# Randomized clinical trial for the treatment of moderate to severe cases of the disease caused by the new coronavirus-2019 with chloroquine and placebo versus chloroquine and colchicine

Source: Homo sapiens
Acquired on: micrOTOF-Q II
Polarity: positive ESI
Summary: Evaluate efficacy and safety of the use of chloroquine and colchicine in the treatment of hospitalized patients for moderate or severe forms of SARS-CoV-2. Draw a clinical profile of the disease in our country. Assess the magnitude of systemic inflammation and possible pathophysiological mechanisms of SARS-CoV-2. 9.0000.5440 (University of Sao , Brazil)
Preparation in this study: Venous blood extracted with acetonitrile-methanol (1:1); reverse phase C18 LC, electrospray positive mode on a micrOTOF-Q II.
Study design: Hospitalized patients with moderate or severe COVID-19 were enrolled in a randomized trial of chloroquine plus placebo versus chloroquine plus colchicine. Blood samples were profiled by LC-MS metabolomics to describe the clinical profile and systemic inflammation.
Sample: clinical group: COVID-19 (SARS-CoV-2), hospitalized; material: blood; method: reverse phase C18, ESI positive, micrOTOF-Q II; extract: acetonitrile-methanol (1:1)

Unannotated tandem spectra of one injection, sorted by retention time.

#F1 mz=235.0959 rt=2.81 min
strong (>30%): 102.0502
medium (5-30%): 160.0552 132.0628

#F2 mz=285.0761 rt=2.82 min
strong (>30%): 285.0750
medium (5-30%): 259.0627 257.0783 255.2831 119.0696 91.0474
weak (<5%): 271.1900 222.1158 143.0579 125.0763 117.0937 116.0749 115.0154 104.0451 103.0277

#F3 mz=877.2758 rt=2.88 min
strong (>30%): 295.0994 294.1031 293.1018 227.8932
medium (5-30%): 753.7625 587.0927 553.9137 337.7837 315.0748 292.2706 292.0365 168.0781 161.0778 160.1046 102.0480
weak (<5%): 307.2916

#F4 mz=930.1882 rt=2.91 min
strong (>30%): 639.0907 349.0109 293.0905
medium (5-30%): 834.1481 814.3474 814.1725 748.9673 642.3786 641.7192 641.0853 640.4303 640.1330 638.2576 638.0936 556.7633 438.5118 386.7638 295.1389 293.2954 264.2353 160.0586 132.0625
weak (<5%): 928.1230 296.1662

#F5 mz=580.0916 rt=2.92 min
strong (>30%): 519.4775 384.3892 293.0981 287.1519 143.0748 102.0507 95.0219
medium (5-30%): 510.2986 441.5150 348.9974 298.9384 294.0857 132.0621 114.0544

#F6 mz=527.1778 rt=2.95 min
strong (>30%): 293.1052 132.0619 102.0528
medium (5-30%): 500.9230 442.8030 421.0503 351.0050 348.3852 345.9990 307.0154 302.0133 295.0904 286.1734 285.0296 267.1570 160.0605 114.0591 101.0998
weak (<5%): 347.0100

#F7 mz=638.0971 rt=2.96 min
strong (>30%): 293.0960
medium (5-30%): 294.0978 132.0623

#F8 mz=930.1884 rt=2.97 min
strong (>30%): 640.0829 639.1064 638.0667 349.0070 294.1009 293.0882
medium (5-30%): 873.0901 814.2135 766.9459 756.1862 642.3129 641.0996 580.3220 538.4320 528.1548 485.1871 348.4041 347.9789 347.0146 346.0196 314.0560 295.0937 294.8607 292.8965
weak (<5%): 642.1245 360.0987

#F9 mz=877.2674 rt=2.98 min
strong (>30%): 294.0948 293.0944
medium (5-30%): 763.2093 663.3936 633.9964 588.1140 527.1804 351.2273 295.0903 293.9701 293.3118 291.8717 122.1504
weak (<5%): 704.0096 315.0672

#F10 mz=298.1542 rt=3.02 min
strong (>30%): 283.1766 103.0353
medium (5-30%): 177.1096 133.1672 133.0819 118.9779 106.0566 105.9546
weak (<5%): 131.0852 104.0888 102.9712

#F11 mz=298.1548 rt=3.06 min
strong (>30%): 283.1728 133.0835 103.0327
medium (5-30%): 163.0954 147.0630 131.0653 109.1015
weak (<5%): 116.0264 104.0086

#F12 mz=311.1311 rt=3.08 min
strong (>30%): 103.0413
medium (5-30%): 297.1467 285.2063 265.1296 252.0189 187.1376 131.0631 130.8946 104.0322

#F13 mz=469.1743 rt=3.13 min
strong (>30%): 293.0963
medium (5-30%): 323.9933 294.1023 133.0605 132.0826 103.0520 102.0607

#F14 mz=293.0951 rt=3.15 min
strong (>30%): 160.0576 132.0615 114.0523
medium (5-30%): 293.0915 102.0516
weak (<5%): 133.0696 101.0407

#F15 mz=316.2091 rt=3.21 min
strong (>30%): 316.2090 102.0871
medium (5-30%): 128.1009 123.1198 115.0351
weak (<5%): 103.0782 103.0424

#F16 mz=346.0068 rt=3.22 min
strong (>30%): 302.0175 112.0953
medium (5-30%): 346.0067 327.3260 303.0117 290.9931 258.0221 146.0225 134.0027 116.9416 115.9744 113.0959 111.0871 99.0859 98.0820 97.0705 95.0525
weak (<5%): 300.0345 284.0201 212.0283 143.9941

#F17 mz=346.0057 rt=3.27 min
strong (>30%): 302.0157 112.1006
medium (5-30%): 305.6894 304.0396 303.0255 285.2435 282.0376 276.0352 268.1066 258.0281 129.9858 121.0592 112.9732 111.0879 99.0891 98.0768 97.0709 95.0539 84.9529
weak (<5%): 346.0089 344.1010 300.0289 299.0965 289.1111 171.9937 133.9846 113.0943

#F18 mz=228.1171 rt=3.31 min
strong (>30%): 172.0565 143.0568 131.0514 117.9782 117.0461 109.0111 104.0456
medium (5-30%): 144.0022 106.9597 103.9806

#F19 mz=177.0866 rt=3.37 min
strong (>30%): 102.0508
medium (5-30%): 103.9903 102.7727 81.8417

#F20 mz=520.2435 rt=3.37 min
strong (>30%): 344.1782 327.2035
medium (5-30%): 518.2153 393.0264 369.1387 368.1292 347.0100 346.0051 345.1884 328.1970 315.3319 294.1163 143.0430 141.0130 137.0530 102.0529
weak (<5%): 352.0896 342.1669 327.0087 271.7697

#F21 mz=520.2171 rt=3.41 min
strong (>30%): 520.2121 344.1812
medium (5-30%): 345.1868
weak (<5%): 346.1868 342.1549 327.1949 313.1340 301.1490 298.1237 283.0939 137.0612

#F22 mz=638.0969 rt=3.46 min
strong (>30%): 293.0968
medium (5-30%): 347.0191 294.1045 132.0627
weak (<5%): 114.0518

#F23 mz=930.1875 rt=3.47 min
strong (>30%): 639.1041 349.0160 294.1084 293.0909
medium (5-30%): 928.3560 815.1996 756.1779 643.0650 642.1027 641.2664 641.1140 640.2286 640.0847 636.6174 635.8874 580.0638 392.7918 355.0239 347.2652 295.0839 286.9944 281.8279 255.9063
weak (<5%): 578.1210

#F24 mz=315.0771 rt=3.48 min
strong (>30%): 310.0664 257.0784 102.0917
medium (5-30%): 144.9110

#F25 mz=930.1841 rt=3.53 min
strong (>30%): 872.1808 659.9913 641.1074 640.0850 639.0993 603.0156 527.1994 526.1849 522.0859 358.0760 349.0220 343.1502 312.1053 295.0993 294.1093 293.1051
medium (5-30%): 814.1826 754.3885 714.0044 707.3529 644.9086 639.4730 638.1060 542.1046 350.0062 333.0648 303.6783 295.7354 294.9112 294.7857 292.9658 160.1638

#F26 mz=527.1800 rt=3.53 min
strong (>30%): 293.0927 132.0622 114.0510 102.0574
medium (5-30%): 496.8272 404.9567 349.0128 293.6864 292.9158 112.0899

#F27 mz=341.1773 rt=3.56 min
strong (>30%): 327.2014 133.0786 103.0345
medium (5-30%): 309.1677 307.1130 301.1360 296.1775 295.1553 132.9791 123.0536 111.0890 105.0449 104.0395 89.0531
weak (<5%): 338.2069 99.0820

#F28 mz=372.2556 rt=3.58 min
strong (>30%): 370.1025 341.1757 327.1942 310.1531 309.1623 130.0814
medium (5-30%): 355.0194 340.9696 328.1858 326.9487 311.0457 280.1322 279.7307 279.2841 279.1399 278.9544 211.8556 118.1226 103.0522
weak (<5%): 272.9735

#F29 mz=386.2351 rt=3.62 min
strong (>30%): 342.1804 341.1701
medium (5-30%): 365.2201 363.1748 351.2449 328.1974 325.1627 324.9978 323.9987 313.2022 309.0313 303.1463 302.0242 297.1452 295.1673 289.3074 271.1689 269.1843 168.0882 133.0865 119.0680 103.0391 97.0609

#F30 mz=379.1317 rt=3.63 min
strong (>30%): 379.1322 377.1352
medium (5-30%): 334.1820 319.1373 130.0620
weak (<5%): 347.1844 333.1776 321.1093
